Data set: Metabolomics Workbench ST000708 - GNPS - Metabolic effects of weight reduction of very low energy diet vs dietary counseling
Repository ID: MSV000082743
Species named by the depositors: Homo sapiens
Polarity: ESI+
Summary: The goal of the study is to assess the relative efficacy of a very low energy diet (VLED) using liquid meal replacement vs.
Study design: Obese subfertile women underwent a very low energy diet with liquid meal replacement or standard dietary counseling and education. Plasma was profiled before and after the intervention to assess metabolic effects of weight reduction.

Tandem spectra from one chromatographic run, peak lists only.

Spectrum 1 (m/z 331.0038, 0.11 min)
91.0553 34
92.0573 18
98.9854 91
149.0218 47
150.0274 34
174.9925 22
176.9885 35
205.0859 12
206.0878 21
252.9989 40
254.9929 18
314.1458 75
314.2742 9
331.0030 100

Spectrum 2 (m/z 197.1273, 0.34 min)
57.0684 10
68.0441 10
81.0701 14
112.0481 10
113.0314 100
113.0616 10
134.0666 12
137.1016 19
141.0833 19
152.0460 13
155.0756 52
155.1254 13
179.0699 19
179.1136 20

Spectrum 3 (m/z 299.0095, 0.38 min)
96.9509 3
104.9974 3
130.9370 18
135.0023 100
156.9504 2
180.9839 4
186.0688 4
187.0005 18
216.9962 2
217.0076 9
217.0812 12
217.1079 8
243.0628 6
299.0072 49

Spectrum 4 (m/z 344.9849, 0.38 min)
99.0047 1
104.9926 25
180.9790 3
262.8931 2
262.9798 100
263.1216 1
328.0014 1
328.0715 1
328.0834 2
344.9831 88

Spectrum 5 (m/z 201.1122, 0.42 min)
54.9888 6
56.0563 5
88.1146 100
98.9772 33
99.0956 6
99.9774 7
118.9455 13
141.0075 6
142.0848 19
152.0672 6
159.1100 8
159.9718 12
183.0998 7
201.1112 41

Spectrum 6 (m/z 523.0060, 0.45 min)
132.0603 5
203.0966 5
205.0963 2
339.9919 1
342.0088 2
342.9548 1
400.8107 2
409.1621 5
410.1736 13
413.0402 2
451.9683 15
451.9959 1
506.2475 2
523.0049 100

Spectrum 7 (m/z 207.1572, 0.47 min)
73.0676 100
91.0559 18
131.1074 37
148.1049 19
148.9452 14
151.1080 37
165.1029 71
165.1245 15
165.1612 20
175.0849 20
189.0938 31
189.1307 68
189.1675 16
190.0567 26

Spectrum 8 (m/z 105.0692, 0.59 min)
50.0138 5
51.0248 20
51.0308 12
51.0422 5
64.0174 21
64.0240 20
77.0413 100
79.0580 38
103.0536 4
103.0614 15

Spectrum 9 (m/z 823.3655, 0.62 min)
409.1625 22
437.1923 100
823.3640 29

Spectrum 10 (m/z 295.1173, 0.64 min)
133.0639 78
149.0233 25
160.9526 23
161.0983 28
162.0996 30
204.1068 46
212.1407 31
234.9029 100
234.9502 22
253.1701 32
277.1108 24
278.1833 27
278.1990 30
295.1140 38

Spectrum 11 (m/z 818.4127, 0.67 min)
105.0725 1
119.0840 12
135.0793 4
147.0657 2
281.1290 1
281.1441 4
387.1783 25
387.2062 1
397.2101 5
404.1993 7
415.2137 100
415.2583 2
432.2350 52
818.4158 39

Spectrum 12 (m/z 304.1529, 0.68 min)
98.9764 4
111.1195 10
113.0600 58
188.0677 9
199.1672 13
202.0842 14
204.1047 6
230.1110 4
246.0728 7
248.0947 28
276.1201 34
287.1466 10
287.1941 5
304.1574 100
